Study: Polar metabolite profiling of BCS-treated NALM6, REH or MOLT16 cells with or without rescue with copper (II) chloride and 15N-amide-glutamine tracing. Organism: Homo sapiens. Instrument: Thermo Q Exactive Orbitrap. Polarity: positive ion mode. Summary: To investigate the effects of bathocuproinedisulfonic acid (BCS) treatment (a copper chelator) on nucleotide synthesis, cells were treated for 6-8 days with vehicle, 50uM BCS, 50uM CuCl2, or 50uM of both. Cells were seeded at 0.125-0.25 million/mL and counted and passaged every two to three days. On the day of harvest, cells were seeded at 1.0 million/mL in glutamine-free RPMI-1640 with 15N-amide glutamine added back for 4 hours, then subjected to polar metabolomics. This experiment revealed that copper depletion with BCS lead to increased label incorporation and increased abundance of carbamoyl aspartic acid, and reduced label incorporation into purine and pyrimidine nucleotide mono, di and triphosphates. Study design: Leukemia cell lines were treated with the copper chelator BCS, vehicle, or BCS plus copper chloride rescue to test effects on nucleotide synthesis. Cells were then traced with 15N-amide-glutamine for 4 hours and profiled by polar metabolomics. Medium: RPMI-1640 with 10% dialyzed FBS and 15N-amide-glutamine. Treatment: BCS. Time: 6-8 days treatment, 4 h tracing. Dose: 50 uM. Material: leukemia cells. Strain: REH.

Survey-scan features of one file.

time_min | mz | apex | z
8.26 | 390.113 | 2.6e6 | 1
8.26 | 247.057 | 1.2e6 | -
8.26 | 430.090 | 9.9e5 | -
8.38 | 124.087 | 1.1e8 | 1
8.38 | 125.084 | 1.2e6 | -
8.40 | 98.071 | 2.3e7 | -
8.40 | 99.079 | 2.2e6 | -
8.43 | 430.090 | 1.0e6 | 1
8.45 | 192.051 | 9.8e7 | 1
8.48 | 165.087 | 1.8e7 | 1
8.48 | 212.095 | 7.9e6 | 1
8.48 | 219.097 | 7.8e6 | -
8.48 | 202.035 | 7.7e6 | 1
8.48 | 257.076 | 5.2e6 | 1
8.48 | 275.087 | 3.8e6 | -
8.48 | 174.040 | 3.7e6 | 1
8.48 | 293.097 | 3.3e6 | 1
8.48 | 359.071 | 3.0e6 | 1
8.48 | 319.076 | 3.0e6 | 1
8.48 | 230.027 | 2.8e6 | 1
8.48 | 304.065 | 2.6e6 | 1
8.48 | 294.081 | 2.5e6 | 1
8.48 | 247.092 | 1.8e6 | -
8.48 | 148.061 | 1.7e6 | -
8.48 | 263.086 | 1.7e6 | 1
8.48 | 276.070 | 1.6e6 | 1
8.48 | 322.075 | 1.6e6 | 1
8.48 | 201.087 | 1.5e6 | -
8.48 | 277.102 | 1.5e6 | -
8.48 | 185.092 | 1.5e6 | -
8.48 | 231.097 | 1.4e6 | -
8.48 | 249.108 | 1.4e6 | 1
8.48 | 166.071 | 1.4e6 | -
8.48 | 191.067 | 1.4e6 | 1
8.48 | 278.086 | 1.3e6 | 1
8.48 | 190.035 | 1.3e6 | -
8.48 | 173.056 | 1.3e6 | -
8.48 | 232.042 | 1.2e6 | -
8.48 | 156.029 | 1.2e6 | -
8.48 | 238.092 | 1.1e6 | -
8.48 | 130.050 | 1.1e6 | -
8.48 | 171.113 | 1.1e6 | -
8.48 | 244.081 | 9.8e5 | -
8.55 | 104.071 | 1.5e6 | -
8.58 | 120.066 | 2.4e7 | 1
8.58 | 132.066 | 8.5e6 | -
8.58 | 102.055 | 6.3e6 | 1
8.58 | 74.097 | 2.0e6 | -
8.58 | 208.045 | 1.9e6 | -
8.58 | 74.060 | 1.2e6 | -
8.58 | 194.066 | 1.1e6 | -
8.60 | 344.107 | 9.7e5 | -
8.65 | 98.071 | 1.6e7 | -
8.72 | 203.067 | 3.0e7 | -
8.72 | 125.076 | 5.7e6 | -
8.72 | 225.048 | 1.7e6 | 1
8.72 | 124.999 | 1.5e6 | -
8.75 | 132.066 | 1.0e8 | 1
8.75 | 233.076 | 9.1e6 | 1
8.75 | 133.069 | 6.0e6 | 1
8.75 | 215.066 | 2.1e6 | 1
8.75 | 226.180 | 1.1e6 | -
8.77 | 258.109 | 4.2e8 | 1
8.77 | 441.162 | 2.8e7 | 1
8.77 | 132.076 | 1.5e7 | 1
8.77 | 118.086 | 3.3e6 | -
8.77 | 184.074 | 3.1e6 | -
8.77 | 280.091 | 2.7e6 | 1
8.77 | 362.082 | 1.3e6 | -
8.80 | 86.060 | 2.1e6 | -
8.80 | 141.999 | 9.6e5 | -
8.87 | 90.055 | 2.4e6 | -
8.90 | 156.077 | 6.1e6 | 1
8.90 | 94.062 | 2.2e6 | -
8.90 | 130.063 | 2.1e6 | -
8.90 | 247.092 | 1.3e6 | -
8.90 | 231.097 | 1.2e6 | -
8.90 | 129.066 | 9.8e5 | -
8.92 | 98.071 | 8.0e6 | -
8.95 | 124.087 | 7.3e7 | 1
8.99 | 120.066 | 2.6e6 | -
8.99 | 90.055 | 1.3e6 | -
9.02 | 170.058 | 1.3e7 | 1
9.02 | 94.062 | 1.4e6 | -
9.02 | 171.077 | 1.2e6 | -
9.04 | 329.144 | 6.3e6 | 1
9.04 | 345.055 | 4.1e6 | -
9.09 | 104.107 | 1.7e7 | 1
9.09 | 74.096 | 2.3e6 | 1
9.12 | 148.074 | 2.6e8 | 1
9.12 | 664.114 | 1.3e7 | 1
9.12 | 146.093 | 2.4e6 | -
9.12 | 110.027 | 1.8e6 | -
9.19 | 148.065 | 1.5e6 | -
9.19 | 148.025 | 1.3e6 | -
9.19 | 130.011 | 1.2e6 | -
9.19 | 172.080 | 1.0e6 | -
9.19 | 148.123 | 9.8e5 | -
9.24 | 130.050 | 4.2e8 | 1
9.24 | 131.047 | 1.0e8 | 1
9.24 | 126.022 | 5.0e7 | 1
9.24 | 251.036 | 2.3e6 | -
9.26 | 148.073 | 5.2e8 | 1
9.26 | 147.077 | 1.3e7 | 1
9.26 | 171.077 | 1.1e7 | -
9.26 | 102.068 | 7.1e6 | 1
9.26 | 232.081 | 2.6e6 | 1
9.26 | 209.077 | 1.8e6 | -
9.26 | 219.061 | 1.3e6 | -
9.29 | 124.087 | 6.5e7 | -
9.29 | 130.045 | 2.3e6 | -
9.29 | 81.045 | 1.1e6 | -
9.31 | 84.044 | 2.1e7 | -
9.31 | 177.039 | 1.0e7 | -
9.34 | 233.076 | 5.3e6 | 1
9.36 | 249.107 | 6.6e6 | 1
9.36 | 268.102 | 1.6e6 | 1
9.36 | 130.046 | 1.2e6 | -
9.39 | 133.061 | 8.5e7 | 1
9.39 | 333.085 | 5.1e7 | 1
9.39 | 263.086 | 4.4e7 | 1
9.39 | 347.070 | 1.3e7 | 1
9.39 | 361.056 | 8.7e6 | 1
9.39 | 192.050 | 6.7e6 | 1
9.39 | 383.037 | 6.6e6 | -
9.39 | 87.055 | 5.9e6 | -
9.39 | 245.076 | 4.6e6 | 1
9.39 | 293.097 | 4.3e6 | 1
9.39 | 90.055 | 3.5e6 | -
9.39 | 116.034 | 3.2e6 | -
9.39 | 378.082 | 3.1e6 | 1
9.39 | 336.089 | 3.0e6 | -
9.39 | 120.066 | 2.8e6 | 1
9.39 | 174.040 | 2.7e6 | 1
9.39 | 141.018 | 2.1e6 | -
9.39 | 194.066 | 2.1e6 | 1
9.39 | 322.075 | 2.1e6 | 1
9.39 | 360.059 | 2.1e6 | -
9.39 | 199.022 | 2.1e6 | -
9.39 | 278.086 | 1.7e6 | -
9.39 | 382.041 | 1.7e6 | -
9.39 | 493.110 | 1.7e6 | 1
9.39 | 276.070 | 1.6e6 | 1
9.39 | 129.018 | 1.5e6 | -
9.39 | 291.081 | 1.1e6 | -
9.39 | 157.061 | 1.0e6 | -
9.39 | 375.039 | 1.0e6 | 1
9.39 | 134.058 | 9.7e5 | -
9.39 | 399.011 | 9.7e5 | -
9.39 | 215.066 | 9.5e5 | -
9.43 | 124.087 | 4.3e7 | -
9.46 | 203.067 | 3.4e6 | -
9.46 | 247.092 | 2.3e6 | -
9.46 | 185.092 | 2.2e6 | -
9.46 | 206.066 | 2.0e6 | -
9.46 | 116.071 | 1.9e6 | -
9.46 | 232.042 | 1.4e6 | -
9.46 | 394.077 | 1.2e6 | -
9.46 | 384.041 | 9.4e5 | -
9.48 | 257.076 | 6.9e6 | 1
9.48 | 294.081 | 6.3e6 | 1
9.48 | 191.067 | 5.3e6 | 1
9.48 | 329.060 | 4.9e6 | 1
9.48 | 250.091 | 4.4e6 | 1
9.48 | 106.050 | 4.2e6 | 1
9.48 | 104.071 | 3.7e6 | -
9.48 | 224.076 | 3.4e6 | 1
9.48 | 210.061 | 2.4e6 | -
9.48 | 118.086 | 2.3e6 | -
9.48 | 190.071 | 2.1e6 | -
9.48 | 239.066 | 1.8e6 | 1
9.48 | 188.056 | 1.8e6 | -
9.48 | 166.071 | 1.8e6 | -
9.48 | 339.101 | 1.3e6 | -
9.48 | 364.097 | 1.3e6 | -
9.48 | 303.081 | 1.3e6 | -
9.48 | 274.102 | 1.1e6 | -
9.48 | 231.061 | 1.1e6 | -
9.48 | 290.097 | 9.8e5 | -
9.48 | 204.044 | 9.5e5 | -
9.51 | 302.097 | 1.7e6 | -
9.53 | 508.110 | 2.0e6 | 1
9.53 | 148.053 | 1.7e6 | -
9.53 | 252.107 | 1.4e6 | -
9.53 | 148.052 | 1.1e6 | -
9.56 | 124.087 | 3.3e7 | -
9.56 | 162.076 | 1.2e7 | -
9.56 | 355.067 | 1.4e6 | 1
9.58 | 136.064 | 1.5e6 | -
9.61 | 148.061 | 3.6e8 | 1
9.61 | 84.044 | 2.1e7 | 1
9.61 | 102.055 | 1.6e7 | 1
9.61 | 154.074 | 5.5e6 | -
9.61 | 131.047 | 5.3e6 | -
9.61 | 149.058 | 3.2e6 | -
9.61 | 131.034 | 1.5e6 | -
9.61 | 76.039 | 1.3e6 | -
9.65 | 216.063 | 3.0e6 | -
9.65 | 206.055 | 2.2e6 | -
9.68 | 184.074 | 2.8e8 | 1
